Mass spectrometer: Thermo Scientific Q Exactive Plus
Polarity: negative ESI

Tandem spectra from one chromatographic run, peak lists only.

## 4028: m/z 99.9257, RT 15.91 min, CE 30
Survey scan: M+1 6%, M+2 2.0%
99.9257;1.000
69.9794;0.020
50.2616;0.011
68.1807;0.010

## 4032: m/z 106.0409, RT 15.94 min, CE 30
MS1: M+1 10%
67.9755;1.000
67.9716;0.374
77.9062;0.205
56.0700;0.186
56.0665;0.180

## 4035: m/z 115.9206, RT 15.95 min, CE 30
58.9690;1.000
104.7826;0.957
53.7069;0.880
83.5879;0.803
74.0984;0.767

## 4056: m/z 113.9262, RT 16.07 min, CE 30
65.0934;1.000
79.3524;0.992
104.7605;0.975

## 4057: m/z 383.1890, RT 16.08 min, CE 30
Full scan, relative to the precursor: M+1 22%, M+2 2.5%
383.1890;1.000
116.9283;0.811
99.9256;0.516
115.9205;0.247
100.9335;0.061
117.9280;0.027
371.1898;0.025
84.9387;0.020
96.9995;0.019
353.1813;0.019

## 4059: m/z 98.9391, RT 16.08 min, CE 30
97.9311;1.000
98.9389;0.802
98.9489;0.158

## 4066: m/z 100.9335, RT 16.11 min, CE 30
93.4011;1.000
86.8551;0.989

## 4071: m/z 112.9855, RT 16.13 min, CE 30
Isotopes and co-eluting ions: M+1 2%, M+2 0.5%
97.5600;1.000
62.6100;0.954

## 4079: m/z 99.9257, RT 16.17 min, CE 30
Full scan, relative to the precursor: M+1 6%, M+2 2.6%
99.9256;1.000
69.9796;0.014
98.1269;0.010

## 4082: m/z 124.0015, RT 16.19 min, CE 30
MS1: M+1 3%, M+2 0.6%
73.4023;1.000
65.9717;0.953
122.3626;0.908
67.1725;0.901
56.0971;0.870
61.2028;0.841

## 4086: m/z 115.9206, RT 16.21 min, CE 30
81.9066;1.000
85.5075;0.823
77.3888;0.764

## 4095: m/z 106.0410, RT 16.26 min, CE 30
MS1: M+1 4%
97.4411;1.000
59.8968;0.832

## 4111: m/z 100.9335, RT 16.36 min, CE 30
55.7560;1.000
59.5513;0.993
83.2100;0.903
87.0721;0.848
52.1737;0.804

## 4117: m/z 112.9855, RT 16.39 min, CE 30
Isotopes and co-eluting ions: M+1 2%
97.4396;1.000
102.7695;0.830

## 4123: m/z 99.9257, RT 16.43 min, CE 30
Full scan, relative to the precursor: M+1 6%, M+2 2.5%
99.9257;1.000
93.3754;0.011
68.2131;0.010
78.7867;0.010

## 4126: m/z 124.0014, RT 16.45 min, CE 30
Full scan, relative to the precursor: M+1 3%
53.0816;1.000
61.8274;0.961
83.4622;0.925
87.9723;0.902
54.6554;0.838
50.8565;0.771

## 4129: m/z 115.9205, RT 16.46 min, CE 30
66.0751;1.000
111.9589;0.970
63.4890;0.803
84.7785;0.748
81.9313;0.744
97.4413;0.723

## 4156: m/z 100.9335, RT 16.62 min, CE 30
94.7171;1.000
99.3136;0.939
52.6717;0.936
75.0716;0.933
50.7566;0.889
55.1606;0.866
88.3985;0.854

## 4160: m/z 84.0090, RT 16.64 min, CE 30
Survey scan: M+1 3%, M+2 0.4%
84.0090;1.000
59.8659;0.579

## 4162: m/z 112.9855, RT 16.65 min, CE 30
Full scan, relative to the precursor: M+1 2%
97.8251;1.000
54.0467;0.953
68.7190;0.929
67.5501;0.798

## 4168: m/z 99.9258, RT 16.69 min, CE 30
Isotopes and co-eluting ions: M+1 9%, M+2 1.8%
99.9257;1.000
67.9219;0.009
57.0622;0.009

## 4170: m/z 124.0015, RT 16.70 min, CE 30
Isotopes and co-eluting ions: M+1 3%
64.4588;1.000
53.6279;0.750

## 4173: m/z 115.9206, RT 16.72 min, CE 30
63.7719;1.000

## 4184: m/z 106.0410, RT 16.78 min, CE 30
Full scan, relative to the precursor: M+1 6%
73.9536;1.000
66.4332;0.946
86.6909;0.865
56.1932;0.847

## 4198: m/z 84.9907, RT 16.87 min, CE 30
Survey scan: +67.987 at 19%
70.4329;1.000
63.0239;0.599
50.5872;0.550

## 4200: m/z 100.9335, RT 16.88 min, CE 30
72.4991;1.000
65.3667;0.969
68.4774;0.914
64.2881;0.874
54.3994;0.865
92.1867;0.844

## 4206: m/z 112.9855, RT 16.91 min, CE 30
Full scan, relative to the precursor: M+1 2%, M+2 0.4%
55.2783;1.000
56.9421;0.979
108.1644;0.929
60.5450;0.865

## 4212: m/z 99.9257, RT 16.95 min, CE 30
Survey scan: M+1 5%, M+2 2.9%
99.9256;1.000
69.9772;0.009
59.9190;0.006

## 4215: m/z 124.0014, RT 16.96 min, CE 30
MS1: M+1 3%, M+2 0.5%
53.2274;1.000
54.7106;0.866

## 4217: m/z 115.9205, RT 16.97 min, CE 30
84.9820;1.000
66.9676;0.996
66.8997;0.985
71.0866;0.943
84.1066;0.843
71.0030;0.818
72.0191;0.803
104.9828;0.794
103.8783;0.780
61.9415;0.755
100.9606;0.750
91.0333;0.721

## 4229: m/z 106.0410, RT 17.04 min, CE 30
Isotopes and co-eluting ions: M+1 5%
80.5929;1.000

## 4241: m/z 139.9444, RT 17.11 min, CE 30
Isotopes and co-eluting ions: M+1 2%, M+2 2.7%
70.6138;1.000
99.9258;0.996
93.1893;0.733
111.6031;0.676
87.1983;0.673
77.3092;0.633
55.3159;0.630
115.6842;0.625
112.1622;0.584
117.7929;0.584

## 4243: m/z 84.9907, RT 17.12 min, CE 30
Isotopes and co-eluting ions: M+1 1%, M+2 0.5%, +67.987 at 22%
70.4326;1.000
56.2936;0.890
52.2574;0.805
56.7735;0.800
74.3281;0.780
64.8199;0.772

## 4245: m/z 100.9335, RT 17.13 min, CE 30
58.9177;1.000

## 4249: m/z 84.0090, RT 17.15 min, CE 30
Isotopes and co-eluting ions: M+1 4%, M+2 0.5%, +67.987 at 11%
84.0089;1.000
53.2838;0.361

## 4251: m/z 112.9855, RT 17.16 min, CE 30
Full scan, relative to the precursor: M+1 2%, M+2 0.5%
68.1267;1.000
79.2030;0.976
68.1310;0.869
55.0263;0.813

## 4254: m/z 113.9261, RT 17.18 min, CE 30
68.9251;1.000
83.0934;0.968
65.8278;0.956
53.5363;0.820

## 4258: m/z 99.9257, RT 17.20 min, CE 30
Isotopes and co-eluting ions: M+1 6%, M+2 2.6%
99.9256;1.000
83.9305;0.007
69.9783;0.006
97.8998;0.006

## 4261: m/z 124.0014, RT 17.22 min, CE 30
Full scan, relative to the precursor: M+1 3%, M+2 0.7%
106.0148;1.000
99.8053;0.923
107.6261;0.854
50.6969;0.820
60.8646;0.820
54.7617;0.787

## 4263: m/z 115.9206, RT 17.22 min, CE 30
86.3238;1.000
68.5430;0.968
71.8217;0.921
60.6094;0.782

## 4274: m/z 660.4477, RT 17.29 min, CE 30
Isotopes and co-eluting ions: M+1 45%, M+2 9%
84.0090;1.000
238.9629;0.048
158.0302;0.048
295.7997;0.047
542.2701;0.046
77.0710;0.045

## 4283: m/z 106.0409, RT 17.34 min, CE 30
82.6906;1.000
67.4662;0.976
80.6749;0.884

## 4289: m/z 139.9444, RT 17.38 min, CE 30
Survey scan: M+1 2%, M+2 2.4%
99.9258;1.000
105.2220;0.558
135.6604;0.554
58.5755;0.475
54.8513;0.447

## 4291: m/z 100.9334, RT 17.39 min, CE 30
70.4380;1.000
78.4954;0.505
56.6002;0.489
66.5245;0.474
71.2039;0.455
52.6006;0.446

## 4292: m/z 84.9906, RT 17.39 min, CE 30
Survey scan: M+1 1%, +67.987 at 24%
70.4354;1.000
61.2183;0.651

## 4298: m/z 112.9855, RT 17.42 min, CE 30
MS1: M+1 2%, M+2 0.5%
85.3255;1.000
97.4391;0.958
73.2472;0.890
65.6904;0.842
69.3675;0.802
86.8157;0.767

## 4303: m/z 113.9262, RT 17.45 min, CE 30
108.1251;1.000
84.9807;0.995
92.9893;0.917
105.9756;0.872
74.9229;0.847
79.9361;0.827
106.9422;0.810
54.0337;0.806
88.0886;0.802
64.0779;0.801
62.9000;0.748
70.0488;0.741
83.9947;0.735
59.0161;0.726
72.9436;0.721

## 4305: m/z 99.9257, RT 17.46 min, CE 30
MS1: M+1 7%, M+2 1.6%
99.9256;1.000
69.9817;0.011

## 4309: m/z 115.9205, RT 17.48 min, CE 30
112.3674;1.000
97.4396;0.844
71.0141;0.823
88.3807;0.821
61.4745;0.758
77.0741;0.664

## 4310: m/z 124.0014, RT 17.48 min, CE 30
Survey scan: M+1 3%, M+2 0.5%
61.1944;1.000
71.3060;0.916
93.0585;0.859

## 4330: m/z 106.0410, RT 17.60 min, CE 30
50.9617;1.000
80.0921;0.959
60.0367;0.914
58.0888;0.884
53.0188;0.827
50.9053;0.817
93.0797;0.812
62.9610;0.771
75.0722;0.768
61.0003;0.752

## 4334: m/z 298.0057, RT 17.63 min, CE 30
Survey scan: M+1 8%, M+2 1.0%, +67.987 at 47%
145.9833;1.000
56.9958;0.700
124.0014;0.696
80.0117;0.384
189.9734;0.273
100.9854;0.200
167.9912;0.152
70.9341;0.136
50.9083;0.128
191.0087;0.123

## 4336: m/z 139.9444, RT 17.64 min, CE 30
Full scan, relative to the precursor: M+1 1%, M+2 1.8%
99.9259;1.000
97.4386;0.745
70.6132;0.532

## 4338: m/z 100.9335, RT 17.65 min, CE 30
91.9373;1.000

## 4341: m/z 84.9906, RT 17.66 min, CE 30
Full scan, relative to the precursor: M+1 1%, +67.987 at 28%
70.4347;1.000
76.3667;0.997
60.1976;0.832
57.4358;0.821
52.5623;0.817
54.0826;0.761

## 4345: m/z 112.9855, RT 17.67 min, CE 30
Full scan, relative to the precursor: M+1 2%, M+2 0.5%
65.2659;1.000
67.5239;0.974
95.6291;0.969

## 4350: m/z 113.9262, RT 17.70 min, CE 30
83.9416;1.000
53.3301;0.976
92.5469;0.917

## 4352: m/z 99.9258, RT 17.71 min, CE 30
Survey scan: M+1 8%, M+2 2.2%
99.9256;1.000
69.9826;0.010
57.0869;0.007
65.9239;0.005

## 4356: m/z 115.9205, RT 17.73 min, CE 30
67.8051;1.000

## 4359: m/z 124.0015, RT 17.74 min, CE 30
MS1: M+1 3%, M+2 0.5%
80.1853;1.000
117.8218;0.960
71.6447;0.883
78.2254;0.865
120.8904;0.856
55.5430;0.836
56.5756;0.829
61.2656;0.786
56.7695;0.782
79.2842;0.780
53.3813;0.771
